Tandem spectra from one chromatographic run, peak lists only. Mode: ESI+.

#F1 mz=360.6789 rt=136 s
(70.0316 19)|(84.0131 12)|(84.0490 23)|(86.0650 10)|(110.0435 100)|(116.0434 76)|(129.0768 88)|(156.0538 15)|(166.0397 12)|(176.0974 28)|(181.0412 9)|(207.1331 12)|(223.1402 10)|(226.1027 17)|(234.1072 8)|(235.1036 15)|(244.1133 9)|(251.1353 21)|(253.1148 9)|(289.1455 10)|(337.1400 13)|(355.1518 13).

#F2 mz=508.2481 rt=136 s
(70.0316 6)|(86.0290 6)|(86.0647 10)|(110.0435 100)|(111.0461 6)|(127.0614 6)|(129.0776 9)|(138.0419 5)|(143.0578 7)|(155.0569 5)|(156.0548 6)|(171.0556 9)|(209.0850 12)|(227.0970 55)|(228.0986 6)|(391.2019 36)|(392.2033 10)|(419.1974 24)|(420.1998 6)|(437.2088 6)|(490.2369 6)|(508.2474 58).

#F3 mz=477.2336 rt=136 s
(70.0311 20)|(86.0288 12)|(86.0662 14)|(110.0432 13)|(113.0442 9)|(120.0535 9)|(127.0612 17)|(129.0764 25)|(136.0503 19)|(143.0580 11)|(143.0947 9)|(150.0319 26)|(151.0392 52)|(155.0600 21)|(157.0753 37)|(168.0449 26)|(171.0555 13)|(183.1306 13)|(214.0349 26)|(229.1380 100)|(230.1416 12)|(249.0767 17).

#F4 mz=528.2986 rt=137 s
(70.0320 34)|(86.0305 14)|(86.0658 12)|(110.0435 14)|(115.0591 18)|(127.0616 26)|(129.0772 41)|(155.0589 32)|(171.0556 21)|(171.0909 19)|(183.1293 86)|(184.1320 14)|(187.0883 14)|(189.0677 19)|(199.0884 25)|(203.0827 12)|(211.1264 78)|(215.1223 19)|(217.1017 100)|(218.1026 14)|(312.1806 44)|(318.1552 48).

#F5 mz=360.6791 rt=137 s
(70.0313 20)|(84.0128 15)|(84.0493 21)|(86.0669 9)|(110.0433 100)|(116.0437 70)|(129.0769 86)|(156.0544 15)|(166.0398 13)|(176.0979 22)|(181.0412 12)|(207.1322 10)|(223.1381 9)|(226.1025 21)|(235.1030 17)|(244.1132 10)|(251.1362 19)|(253.1152 9)|(289.1464 13)|(337.1411 13)|(351.2426 8)|(355.1539 12).

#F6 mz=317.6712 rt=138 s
(70.0315 33)|(84.0495 23)|(91.0240 12)|(119.0224 19)|(120.0535 13)|(129.0768 100)|(130.0250 22)|(136.0512 93)|(147.0210 13)|(147.0531 33)|(147.0887 10)|(181.0775 14)|(210.1413 16)|(227.0919 31)|(244.1136 52)|(244.1500 24)|(254.1361 13)|(255.0982 15)|(256.1511 21)|(275.1254 11)|(292.1528 21)|(300.1602 46).

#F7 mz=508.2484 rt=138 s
(70.0313 8)|(86.0295 6)|(86.0647 10)|(110.0435 100)|(111.0466 9)|(127.0605 9)|(129.0771 10)|(138.0426 6)|(155.0577 10)|(156.0539 6)|(171.0567 8)|(181.0856 6)|(189.0672 6)|(209.0863 12)|(227.0969 51)|(228.1006 7)|(391.2010 38)|(392.2063 8)|(419.1972 18)|(420.2036 6)|(437.2126 7)|(508.2485 52).

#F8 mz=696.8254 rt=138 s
(127.0611 22)|(129.0778 20)|(155.0590 45)|(171.0563 18)|(186.1020 20)|(187.0502 15)|(189.0678 20)|(215.1198 15)|(244.0768 18)|(268.1164 20)|(286.1299 29)|(301.1042 24)|(390.1914 22)|(509.2444 15)|(546.7668 100)|(547.2676 54)|(547.7700 19)|(558.2859 18)|(568.2332 16)|(575.2789 32)|(575.7787 18)|(696.8226 71).

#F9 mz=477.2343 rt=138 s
(70.0316 67)|(86.0292 35)|(110.0439 53)|(115.0594 32)|(127.0608 31)|(129.0775 70)|(136.0514 27)|(150.0301 42)|(151.0383 39)|(157.0739 49)|(159.0561 31)|(168.0445 28)|(169.0772 31)|(171.0550 51)|(183.1300 32)|(187.0883 32)|(214.0360 48)|(229.1389 100)|(237.1069 48)|(249.0761 29)|(263.0475 29)|(378.1220 87).

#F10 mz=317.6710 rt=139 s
(70.0317 41)|(84.0495 35)|(91.0235 11)|(119.0232 19)|(120.0547 21)|(125.0451 13)|(129.0772 100)|(130.0251 19)|(130.0612 15)|(136.0514 86)|(147.0535 23)|(147.0903 24)|(181.0764 20)|(210.1435 11)|(217.1166 12)|(227.0959 51)|(244.1142 50)|(244.1508 42)|(255.0987 28)|(256.1515 18)|(292.1527 19)|(300.1595 84).

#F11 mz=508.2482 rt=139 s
(70.0317 9)|(86.0290 6)|(86.0652 10)|(110.0434 100)|(111.0457 7)|(115.0602 4)|(127.0611 8)|(129.0775 9)|(155.0592 5)|(156.0537 5)|(171.0560 8)|(189.0676 6)|(209.0859 10)|(227.0979 61)|(228.0998 9)|(391.2021 33)|(392.2043 9)|(419.1969 21)|(420.1994 8)|(437.2098 8)|(490.2350 6)|(508.2484 55).

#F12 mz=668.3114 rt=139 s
(70.0316 12)|(127.0595 11)|(129.0773 19)|(155.0591 11)|(183.1288 87)|(189.0674 11)|(211.1272 25)|(263.0921 10)|(268.1559 15)|(355.1894 10)|(484.2351 9)|(546.7637 15)|(547.2704 9)|(578.7786 20)|(579.2783 10)|(599.2661 14)|(610.7787 12)|(611.2754 9)|(622.0307 11)|(636.3061 10)|(652.2955 13)|(668.3084 100).

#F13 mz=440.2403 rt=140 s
(70.0318 100)|(84.0495 34)|(86.0284 30)|(115.0597 38)|(127.0614 54)|(129.0770 98)|(136.0512 52)|(155.0589 90)|(167.0594 66)|(169.1126 60)|(171.0565 50)|(184.0888 32)|(187.0884 38)|(189.0669 44)|(197.1102 38)|(212.0858 86)|(213.1033 26)|(226.1022 65)|(229.1382 98)|(233.1129 80)|(244.1132 50)|(309.1333 33).

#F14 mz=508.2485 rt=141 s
(70.0314 4)|(86.0284 4)|(86.0649 12)|(110.0435 100)|(111.0457 6)|(127.0607 5)|(129.0773 4)|(143.0588 4)|(155.0582 4)|(156.0559 6)|(166.0396 5)|(171.0553 7)|(181.0874 5)|(209.0859 12)|(227.0977 52)|(228.1007 7)|(391.2013 30)|(392.2043 8)|(419.1973 18)|(420.2019 5)|(437.2088 5)|(508.2481 41).

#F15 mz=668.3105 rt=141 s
(70.0313 16)|(116.0429 10)|(127.0607 9)|(129.0764 17)|(155.0581 19)|(171.0558 8)|(183.1292 100)|(184.1307 13)|(186.1046 9)|(187.0497 8)|(189.0674 14)|(211.1278 26)|(268.1516 14)|(484.2356 9)|(569.7746 8)|(578.7778 15)|(610.7759 15)|(611.2772 9)|(619.7784 8)|(636.3078 13)|(652.2940 13)|(668.3101 92).

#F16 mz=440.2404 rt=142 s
(70.0318 93)|(84.0487 30)|(86.0287 37)|(86.0646 34)|(115.0596 39)|(120.0543 35)|(127.0610 60)|(129.0771 94)|(136.0520 50)|(143.0584 30)|(155.0587 67)|(167.0599 45)|(169.1119 58)|(171.0549 42)|(183.1290 32)|(184.0881 39)|(189.0672 32)|(212.0860 61)|(226.1029 43)|(229.1380 100)|(233.1124 48)|(244.1141 44).

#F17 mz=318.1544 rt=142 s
(70.0314 43)|(84.0503 34)|(86.0652 18)|(110.0426 11)|(120.0537 23)|(125.0451 19)|(129.0765 59)|(130.0397 14)|(130.0599 22)|(136.0519 14)|(147.0903 42)|(153.0798 23)|(159.0910 79)|(181.0769 20)|(199.0969 15)|(227.1016 60)|(244.1505 63)|(245.1145 12)|(255.0983 35)|(286.1535 12)|(300.1600 100)|(301.1613 22).

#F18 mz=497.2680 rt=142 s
(70.0317 15)|(84.0495 3)|(86.0287 7)|(86.0658 7)|(110.0436 3)|(115.0596 6)|(127.0612 33)|(129.0771 10)|(133.0368 7)|(143.0577 8)|(143.0936 5)|(155.0587 63)|(156.0600 6)|(171.0560 10)|(187.0531 3)|(213.0690 14)|(230.0973 100)|(231.1007 13)|(240.1244 3)|(240.1552 5)|(244.1131 3)|(250.1394 3).

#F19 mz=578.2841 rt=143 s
(70.0311 24)|(86.0286 16)|(115.0594 16)|(120.0546 25)|(127.0610 21)|(129.0767 24)|(155.0582 26)|(171.0551 23)|(185.0725 31)|(189.0674 25)|(217.1167 40)|(226.1013 22)|(229.1387 100)|(245.1134 24)|(259.0611 16)|(312.1806 18)|(331.1517 34)|(332.1179 19)|(376.1817 29)|(428.2086 45)|(429.2123 16)|(514.2858 20).

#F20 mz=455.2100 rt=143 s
(70.0315 22)|(84.0132 8)|(84.0495 9)|(86.0289 7)|(86.0653 9)|(110.0441 5)|(115.0592 11)|(120.0547 7)|(127.0612 11)|(129.0766 29)|(136.0513 5)|(143.0566 8)|(155.0589 12)|(167.0615 8)|(169.1125 9)|(171.0556 13)|(183.1290 6)|(189.0669 6)|(195.0583 8)|(213.0703 6)|(215.1221 100)|(216.1250 14).

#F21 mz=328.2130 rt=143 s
(70.0315 41)|(72.0468 29)|(84.0503 14)|(86.0657 87)|(110.0434 25)|(112.0590 5)|(116.0436 100)|(120.0540 15)|(127.0616 6)|(129.0760 23)|(136.0524 6)|(169.1132 7)|(175.0969 5)|(183.1290 35)|(184.1310 5)|(185.1443 63)|(186.1476 6)|(201.0467 13)|(211.1276 5)|(213.1424 6)|(217.1004 8)|(229.1371 11).

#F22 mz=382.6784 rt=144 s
(70.0315 31)|(84.0497 20)|(102.0260 15)|(127.0608 12)|(129.0769 29)|(147.0893 31)|(155.0589 18)|(167.0605 53)|(169.1127 13)|(178.0306 23)|(183.1299 27)|(185.0730 16)|(195.0575 34)|(196.0425 32)|(211.1273 13)|(217.1167 38)|(226.1383 17)|(229.1380 35)|(244.1507 100)|(245.1128 13)|(259.0610 14)|(286.1637 42).

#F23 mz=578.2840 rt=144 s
(70.0317 27)|(115.0594 14)|(120.0544 18)|(127.0612 20)|(129.0769 21)|(155.0590 35)|(171.0552 24)|(185.0726 27)|(189.0679 22)|(203.0848 19)|(217.1165 30)|(226.1032 22)|(229.1382 100)|(259.0616 17)|(268.1149 20)|(312.1806 26)|(331.1510 20)|(332.1168 23)|(350.1299 23)|(376.1825 33)|(428.2074 39)|(514.2828 24).

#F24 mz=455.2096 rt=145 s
(70.0313 35)|(84.0501 13)|(86.0287 17)|(86.0650 14)|(110.0428 12)|(115.0589 12)|(120.0532 13)|(127.0606 21)|(129.0767 45)|(130.0247 8)|(136.0510 8)|(143.0577 13)|(143.0952 12)|(155.0593 17)|(159.0541 8)|(167.0593 9)|(171.0553 15)|(183.1303 9)|(215.0645 8)|(215.1218 100)|(216.1244 11)|(244.1139 8).

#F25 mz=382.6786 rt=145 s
(70.0316 20)|(84.0493 10)|(102.0260 12)|(129.0766 21)|(130.0611 9)|(147.0893 27)|(155.0587 14)|(167.0603 51)|(178.0298 20)|(183.1298 16)|(185.0728 14)|(195.0574 30)|(196.0415 30)|(213.0697 12)|(217.1171 33)|(226.1381 17)|(229.1380 22)|(244.1505 100)|(245.1537 13)|(259.0604 11)|(264.1213 11)|(286.1630 21).

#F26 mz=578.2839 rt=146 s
(70.0313 18)|(120.0538 14)|(127.0606 21)|(129.0766 19)|(155.0593 31)|(171.0557 20)|(185.0721 22)|(189.0677 20)|(203.0845 17)|(217.1108 21)|(226.1027 22)|(229.1384 100)|(245.1135 14)|(267.1204 13)|(268.1155 19)|(312.1804 20)|(331.1508 21)|(332.1168 23)|(350.1291 18)|(376.1829 31)|(428.2082 24)|(514.2856 20).

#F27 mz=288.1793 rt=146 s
(69.0354 7)|(70.0315 15)|(72.0477 32)|(84.0498 19)|(86.0655 100)|(87.0681 8)|(110.0436 34)|(118.0597 21)|(120.0548 24)|(122.0440 6)|(129.0763 96)|(130.0380 8)|(130.0784 6)|(143.0942 7)|(156.0546 8)|(157.0768 6)|(158.0755 5)|(159.0672 7)|(169.0861 7)|(175.0885 14)|(185.0774 5)|(215.1198 8).

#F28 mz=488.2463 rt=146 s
(70.0314 33)|(86.0283 26)|(86.0656 29)|(104.0247 27)|(120.0542 62)|(127.0612 31)|(129.0765 43)|(130.0246 19)|(147.0530 56)|(155.0589 25)|(171.0553 47)|(183.1299 59)|(201.0861 24)|(211.1259 21)|(217.1167 59)|(244.1148 100)|(245.1149 28)|(260.1456 21)|(341.1726 65)|(342.1755 46)|(357.2035 25)|(488.2473 26).

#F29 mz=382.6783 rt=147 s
(70.0315 16)|(84.0129 8)|(84.0493 10)|(102.0260 12)|(120.0540 8)|(129.0771 18)|(130.0609 12)|(147.0893 26)|(167.0601 50)|(178.0292 19)|(185.0727 14)|(195.0575 34)|(196.0416 31)|(213.0692 11)|(217.1163 34)|(226.1387 14)|(229.1387 7)|(244.1505 100)|(245.1135 9)|(245.1532 12)|(259.0602 14)|(264.1210 10).

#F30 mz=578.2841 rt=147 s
(70.0317 56)|(86.0290 27)|(120.0546 40)|(127.0602 29)|(129.0766 45)|(155.0592 47)|(171.0553 48)|(185.0718 36)|(189.0676 32)|(203.0850 25)|(217.1034 100)|(226.1021 55)|(229.1381 96)|(245.1142 25)|(268.1156 27)|(312.1810 22)|(331.1526 36)|(332.1195 26)|(350.1295 24)|(376.1818 34)|(428.2082 46)|(514.2802 25).

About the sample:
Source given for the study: Skin microbe isolates
Mass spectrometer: impact HD
Extract: SPE HLB, 100% MeOH elution
Material: culture extract of skin isolate
Medium: TSB
Setting: human skin isolate
Title: Human Skin Microbiome Isolates
MassIVE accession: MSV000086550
